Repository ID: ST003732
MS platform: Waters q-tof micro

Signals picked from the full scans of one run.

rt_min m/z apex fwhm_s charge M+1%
4.35 745.560 2.8e3 9 - -
4.35 816.611 2.0e3 1 - -
4.35 641.551 1.9e3 3 - -
4.35 732.482 1.5e3 1 - -
4.36 778.543 4.0e3 2 1 42
4.36 736.580 8.9e3 3 1 46
4.36 763.522 6.4e3 3 1 19
4.36 778.528 3.3e3 2 - -
4.36 791.548 2.4e3 3 - -
4.36 804.568 1.5e3 2 - -
4.36 759.486 1.4e3 4 - -
4.36 651.536 5.3e3 4 1 46
4.36 785.036 4.3e3 3 - -
4.37 763.596 1.6e3 1 - -
4.37 771.573 9.3e3 6 - -
4.38 813.549 1.5e3 2 - -
4.38 814.562 7.8e3 3 1 65
4.38 788.613 4.5e3 1 1 21
4.38 821.610 3.9e3 3 - -
4.38 816.622 1.7e3 2 - -
4.38 341.304 1.4e3 2 - -
4.38 549.488 1.2e4 3 1 41
4.39 744.579 3.6e3 3 - -
4.39 502.498 2.8e3 3 1 31
4.39 804.489 1.5e3 4 - -
4.39 863.632 1.4e3 4 - -
4.39 769.602 4.7e3 2 - -
4.39 840.576 3.9e3 7 1 39
4.39 712.489 2.8e3 3 - -
4.39 784.498 2.7e3 5 - -
4.39 816.567 2.2e3 2 - -
4.39 578.522 1.7e3 6 - -
4.39 339.288 1.6e3 3 - -
4.39 712.480 2.2e3 2 - -
4.39 628.532 1.8e3 1 - -
4.40 653.549 6.7e3 3 1 50
4.40 540.526 2.6e3 3 - -
4.40 730.575 9.7e3 3 1 45
4.40 762.602 5.3e3 2 - -
4.40 930.609 2.0e3 1 1 77
4.40 830.567 6.1e3 5 1 44
4.40 913.585 2.9e3 2 1 62
4.40 816.602 2.2e3 2 - -
4.40 537.499 2.1e3 1 - -
4.40 791.567 1.7e3 2 - -
4.41 865.644 1.7e3 2 - -
4.41 915.602 1.7e3 2 - -
4.41 812.531 2.9e3 5 - -
4.41 729.588 2.2e3 2 - -
4.41 757.591 1.9e3 3 - -
4.42 536.503 8.6e3 2 1 36
4.42 864.639 3.8e3 2 - -
4.42 737.534 1.7e3 3 - -
4.42 813.545 1.5e3 1 - -
4.42 911.568 3.9e3 1 1 66
4.42 558.485 2.6e3 3 1 57
4.42 714.508 1.4e3 2 - -
4.43 911.560 3.7e3 3 1 70
4.43 508.282 1.0e4 3 1 29
4.43 385.272 6.5e3 2 1 35
4.43 763.534 5.3e3 7 - -
4.43 506.487 2.2e3 1 - -
4.43 823.534 1.6e3 10 - -
4.43 748.818 1.4e3 1 - -
4.43 385.275 7.6e3 3 1 30
4.43 727.575 5.6e3 3 1 48
4.43 708.600 4.2e3 2 - -
4.43 633.522 2.7e3 4 1 44
4.44 743.572 1.1e4 4 - -
4.44 837.611 5.1e3 4 - -
4.44 786.484 2.7e3 4 1 70
4.44 365.265 2.5e3 3 - -
4.44 390.276 2.0e3 4 - -
4.44 856.580 3.4e3 5 - -
4.44 796.521 6.1e3 4 1 66
4.44 777.554 4.9e3 4 - -
4.45 830.557 4.9e3 2 - -
4.45 617.551 2.5e3 8 1 48
4.45 488.482 1.9e3 2 - -
4.45 816.570 1.7e3 3 - -
4.45 842.567 5.9e3 3 1 54
4.45 805.552 4.4e3 2 - -
4.45 656.568 2.2e3 2 - -
4.45 886.633 1.1e4 5 1 67
4.45 488.477 1.8e3 2 - -
4.45 857.582 1.6e3 5 - -
4.46 789.552 9.2e3 4 - -
4.46 814.564 9.2e3 1 1 44
4.46 641.550 4.1e3 3 1 40
4.46 591.535 6.3e3 3 1 40
4.46 784.840 2.5e3 3 - -
4.46 848.542 1.9e3 4 - -
4.46 633.541 1.5e3 2 - -
4.46 874.549 1.4e3 2 - -
4.46 784.869 8.3e3 2 - -
4.46 822.533 5.2e3 3 1 56
4.46 785.039 2.1e3 3 - -
4.47 784.739 2.3e3 3 - -
4.47 830.545 2.0e3 2 1 70
4.47 851.562 2.0e3 3 1 36
4.47 756.569 2.0e3 2 - -
4.47 788.599 5.7e3 2 - -
4.47 655.566 4.5e3 4 - -
4.47 790.558 4.0e3 3 - -
4.47 576.509 4.0e3 2 - -
4.47 915.607 2.0e3 2 - -
4.48 576.502 3.8e3 4 - -
4.48 915.592 2.1e3 3 - -
4.48 800.539 1.4e3 4 - -
4.48 842.630 1.4e3 2 - -
4.48 848.549 3.3e3 4 - -
4.48 739.515 2.8e3 3 - -
4.48 712.495 2.1e3 1 - -
4.48 745.548 3.7e3 4 - -
4.48 672.497 2.6e3 2 1 42
4.48 874.583 2.1e3 2 - -
4.48 656.562 1.9e3 1 - -
4.49 691.507 1.1e4 3 - -
4.49 873.580 2.1e3 3 - -
4.49 758.497 2.7e3 3 1 46
4.49 613.553 2.5e3 3 - -
4.49 738.513 6.8e3 2 - -
4.49 556.528 2.9e3 2 1 42
4.49 849.551 1.8e3 4 - -
4.49 811.521 1.8e3 6 - -
4.49 576.521 1.7e3 2 - -
4.49 712.513 1.6e3 2 - -
4.49 805.542 1.6e3 2 - -
4.51 747.484 1.7e3 2 - -
4.51 601.519 8.5e3 5 1 44
4.51 698.513 5.1e3 3 1 34
4.51 775.538 3.7e3 2 - -
4.51 765.529 3.5e3 5 - -
4.51 800.567 1.7e3 1 1 62
4.52 736.533 2.4e3 3 - -
4.52 747.222 1.4e3 2 - -
4.52 747.009 8.4e3 2 1 11
4.52 819.586 8.4e3 3 - -
4.52 764.513 3.9e3 2 - -
4.52 784.511 5.9e3 3 1 49
4.52 704.559 5.0e3 3 - -
4.52 756.588 4.2e3 4 1 39
4.52 814.565 3.4e3 3 - -
4.53 788.534 1.2e4 5 1 50
4.53 886.628 3.8e3 2 - -
4.53 488.482 3.7e3 2 1 41
4.53 771.567 3.6e3 1 - -
4.53 776.562 1.1e4 3 - -
4.53 546.486 7.2e3 2 1 36
4.53 778.553 2.7e3 1 - -
4.53 840.563 2.2e3 6 1 29
4.53 1069.983 1.6e3 1 - -
4.53 810.521 3.0e3 6 - -
4.53 812.531 2.0e3 5 1 49
4.54 625.520 6.8e3 3 1 47
4.54 763.532 3.4e3 3 - -
4.54 609.525 1.8e3 3 - -
4.54 698.505 1.5e3 1 - -
4.54 591.535 5.9e3 3 1 44
4.54 736.580 2.0e3 3 - -
4.54 762.585 1.9e3 1 - -
4.54 728.517 1.8e3 2 - -
4.54 830.594 1.3e3 2 - -
4.54 842.600 2.8e3 3 1 67
4.54 837.531 1.7e3 2 - -
4.54 862.552 1.5e3 3 - -
4.54 691.533 1.4e3 2 - -
4.55 806.610 3.7e3 3 - -
4.55 858.591 3.0e3 2 - -
4.55 736.525 1.8e3 1 - -
4.55 778.591 1.4e3 3 - -
4.55 754.539 1.2e4 3 - -
4.55 730.514 2.9e3 2 1 33
4.55 782.554 2.8e3 1 - -
4.55 749.516 2.3e3 2 - -
4.55 804.592 5.5e3 3 1 54
4.55 849.623 2.4e3 4 - -
4.56 807.558 3.9e3 4 - -
4.56 690.552 1.6e3 2 - -
4.56 858.574 3.8e3 1 - -
4.56 843.625 1.8e3 2 - -
4.56 782.610 1.7e3 2 - -
4.57 768.869 8.1e3 1 - -
4.57 768.840 2.5e3 2 - -
4.57 769.036 2.0e3 1 - -
4.57 843.611 1.8e3 2 - -
4.57 730.581 1.5e3 2 - -
4.57 932.622 1.1e4 3 1 54
4.57 819.593 3.6e3 1 - -
4.57 781.565 3.2e3 1 - -
4.57 808.548 3.0e3 3 - -
4.57 807.601 2.9e3 3 - -
4.57 730.550 1.7e3 2 - -
4.57 806.554 1.0e4 3 - -
4.57 818.567 4.4e3 1 - -
4.57 937.576 2.9e3 2 1 66
4.57 532.506 2.3e3 2 1 54
4.58 532.513 2.5e3 2 1 49
4.58 756.533 5.3e3 3 1 49
4.58 882.598 2.4e3 2 1 44
4.58 651.534 1.8e3 3 1 37
4.59 933.634 3.6e3 1 - -
4.59 814.551 5.6e3 3 1 53
4.59 814.610 4.5e3 1 - -
4.59 782.595 2.0e3 2 - -
4.59 730.568 2.0e3 4 - -
4.59 848.629 2.4e3 2 - -
4.59 845.593 2.1e3 3 - -
4.60 540.534 9.8e3 2 1 42
4.60 911.563 4.7e3 3 1 56
4.60 848.550 3.5e3 4 1 51
4.60 863.623 2.4e3 3 - -
4.60 690.504 2.0e3 2 - -
4.60 764.540 4.9e3 4 - -
4.60 836.529 3.1e3 5 - -
4.60 522.589 1.4e3 3 - -
4.60 764.563 3.0e3 2 1 38
4.60 872.555 2.6e3 2 1 69
4.60 522.600 2.0e3 2 - -
4.60 810.859 1.4e3 2 - -
4.61 859.597 3.5e3 2 - -
4.61 814.535 3.0e3 1 - -
4.62 793.574 8.8e3 2 - -
4.62 717.521 3.6e3 2 - -
4.62 765.533 1.5e3 3 - -
4.62 772.514 1.0e4 5 1 53
4.62 387.289 5.8e3 3 - -
4.62 814.612 4.8e3 2 - -
4.62 390.277 4.4e3 5 1 25
4.62 635.538 1.6e3 3 - -
4.63 510.297 7.3e3 3 1 31
4.63 788.598 1.8e3 5 - -
4.63 797.611 1.8e3 1 - -
4.63 807.586 6.8e3 1 - -
4.63 724.798 3.8e3 2 - -
4.63 788.495 2.2e3 2 - -
4.63 628.539 1.8e3 8 - -
4.64 840.634 3.5e3 2 - -
4.64 874.570 1.6e3 2 - -
4.64 782.571 6.7e3 2 - -
4.64 762.479 3.0e3 3 1 46
4.64 791.537 1.7e3 2 - -
4.64 627.533 3.8e3 7 - -
4.65 716.569 2.9e3 2 - -
4.65 639.534 1.4e3 3 - -
4.65 859.602 5.4e3 4 - -
4.65 678.506 2.1e3 3 - -
4.65 809.589 2.0e3 3 - -
4.65 810.522 1.9e3 3 - -
4.66 790.545 5.2e3 1 - -
4.66 613.520 4.9e3 2 1 37
4.66 822.538 2.4e3 2 - -
4.66 311.257 2.2e3 1 - -
4.66 533.497 1.9e3 2 - -
4.66 858.598 1.1e4 5 - -
4.66 819.599 6.7e3 2 - -
4.66 788.538 4.4e3 2 - -
4.66 757.541 3.4e3 1 - -
4.66 874.565 2.4e3 4 - -
4.66 765.610 1.4e3 2 - -
4.67 838.553 5.5e3 7 - -
4.67 764.616 3.9e3 3 - -
4.67 849.565 1.9e3 3 - -
4.68 733.558 2.9e3 2 - -
4.68 696.494 2.5e3 3 1 41
4.68 875.577 1.8e3 4 - -
4.68 521.455 1.7e3 4 - -
4.68 783.601 7.8e3 2 - -
4.68 886.631 4.6e3 5 1 66
4.68 865.577 4.2e3 1 - -
4.68 722.585 2.6e3 2 - -
4.68 809.564 1.7e3 2 - -
4.68 102.128 1.6e3 4 - -
4.69 714.589 2.4e3 3 1 50
4.69 665.460 3.1e3 6 - -
4.69 763.527 2.2e3 3 - -
4.69 900.575 2.1e3 2 1 37
4.69 627.527 1.7e3 1 - -
4.69 803.573 1.4e3 5 - -
4.69 788.549 6.7e3 3 1 51
4.69 808.609 5.8e3 4 - -
4.69 589.519 3.5e3 4 1 60
4.69 582.510 3.2e3 2 - -
4.69 790.531 2.2e3 2 - -
4.69 149.024 2.2e3 5 - -
4.69 842.578 1.4e3 1 - -
4.70 696.577 2.0e3 2 - -
4.70 547.469 1.7e3 2 - -
4.70 812.529 1.5e3 4 - -
4.70 714.577 1.5e3 2 - -
4.70 587.467 1.4e3 2 - -
4.70 790.561 6.8e3 4 - -
4.70 311.260 5.3e3 3 - -
4.70 802.565 3.0e3 4 - -
4.70 775.591 2.4e3 3 - -
4.70 547.475 2.2e3 2 - -
4.70 709.511 1.8e3 3 - -
4.71 579.536 4.5e3 3 1 53
4.71 632.574 2.9e3 1 - -
4.71 722.507 2.4e3 4 - -
4.71 338.342 2.2e3 4 1 20
4.71 816.587 3.5e3 2 - -
4.71 850.554 2.6e3 3 - -
4.71 849.609 2.5e3 2 - -
4.71 887.642 1.6e3 1 - -
4.71 817.578 1.4e3 3 - -
4.71 839.563 4.7e3 3 - -
4.71 847.636 4.4e3 3 - -
4.71 708.510 2.9e3 4 - -
4.71 789.545 2.8e3 1 - -
4.71 891.595 2.3e3 4 1 54
4.71 655.575 2.3e3 2 - -
4.71 721.507 2.3e3 3 - -
4.71 843.600 2.2e3 1 1 79
4.71 802.580 1.7e3 2 - -
4.71 804.598 1.5e3 5 - -
4.72 763.544 1.2e4 2 1 51
4.72 716.558 7.5e3 4 - -
4.72 848.619 5.0e3 3 - -
4.72 779.575 4.6e3 3 - -
4.72 798.531 4.1e3 4 1 77
4.72 836.536 4.1e3 5 1 49
4.72 774.530 3.7e3 2 1 60
4.72 757.543 4.9e3 1 - -
4.72 840.573 1.0e4 4 1 43
4.72 846.634 7.6e3 3 - -
4.72 816.569 6.3e3 2 - -
4.72 887.562 5.5e3 3 1 45
4.72 526.522 4.5e3 1 1 37
4.72 655.563 3.6e3 3 - -
4.72 842.599 3.5e3 2 - -
4.72 809.635 2.5e3 2 - -
4.72 904.591 1.6e3 2 - -
4.72 817.593 1.4e3 2 - -
4.73 882.607 9.3e3 3 1 52
4.73 757.583 8.5e3 1 - -
4.73 538.519 6.6e3 2 1 38
4.73 560.503 4.7e3 1 1 28
4.73 632.565 2.5e3 2 - -
4.73 611.536 2.3e3 2 - -
4.73 643.567 7.3e3 2 1 58
4.73 702.536 3.0e3 7 - -
4.73 832.599 2.8e3 1 - -
4.73 585.526 2.5e3 3 - -
4.73 830.507 3.8e3 2 1 48
4.73 813.625 1.9e3 2 - -
4.73 920.619 1.9e3 2 - -
4.73 608.568 1.7e3 2 - -
4.73 311.255 1.5e3 2 - -
4.73 888.552 1.4e3 1 - -
4.74 781.585 4.8e3 3 - -
4.74 836.525 3.5e3 2 1 25
4.74 526.517 3.2e3 3 - -
4.74 800.543 1.5e3 3 - -
4.74 781.594 4.5e3 2 - -
4.74 738.544 7.5e3 3 1 41
4.74 760.650 6.5e3 2 - -
4.74 790.626 2.5e3 1 - -
4.74 733.590 1.9e3 2 - -
4.75 704.554 1.1e4 3 1 37
4.75 676.536 2.3e3 3 1 60
4.75 801.602 2.0e3 2 - -
4.75 826.614 1.5e3 3 - -
4.75 867.601 1.4e3 1 - -
4.76 759.556 1.9e3 2 - -
4.76 654.557 1.7e3 3 - -
4.76 779.560 2.4e3 2 - -
4.76 797.567 1.8e3 1 - -
4.76 1162.854 1.5e3 1 - -
4.77 761.466 1.6e3 3 - -
4.78 760.309 2.3e3 1 - -
4.78 735.076 1.0e4 2 - -
4.78 735.221 7.9e3 1 1 18
4.78 735.861 2.7e3 2 2 133
4.78 735.371 2.0e3 2 - -
4.78 761.652 4.5e3 3 - -
4.78 730.553 4.5e3 3 - -
4.78 802.570 1.4e3 3 - -
4.79 716.523 2.6e3 3 1 47
4.79 797.614 2.0e3 2 - -
4.79 735.495 1.8e3 2 - -
4.79 786.523 1.8e3 3 - -
4.79 780.065 1.8e3 2 - -
4.79 766.553 1.4e3 4 - -
4.80 760.336 2.2e3 4 - -
4.80 760.159 2.0e3 2 - -
4.80 761.840 5.6e3 3 2 107
4.80 761.328 3.0e3 4 - -
4.80 109.954 1.4e3 2 - -
4.81 760.290 2.8e3 3 - -
4.81 1163.363 1.7e3 2 - -
4.81 839.610 1.7e3 2 - -
4.81 760.139 1.7e3 2 - -
4.81 760.258 2.3e3 2 - -
4.81 762.854 2.1e3 3 - -
4.81 780.050 1.4e3 3 - -
4.81 607.389 1.5e3 2 1 56
4.82 742.536 7.7e3 3 1 51
4.82 762.748 3.6e3 3 - -
4.82 779.563 2.0e3 3 - -
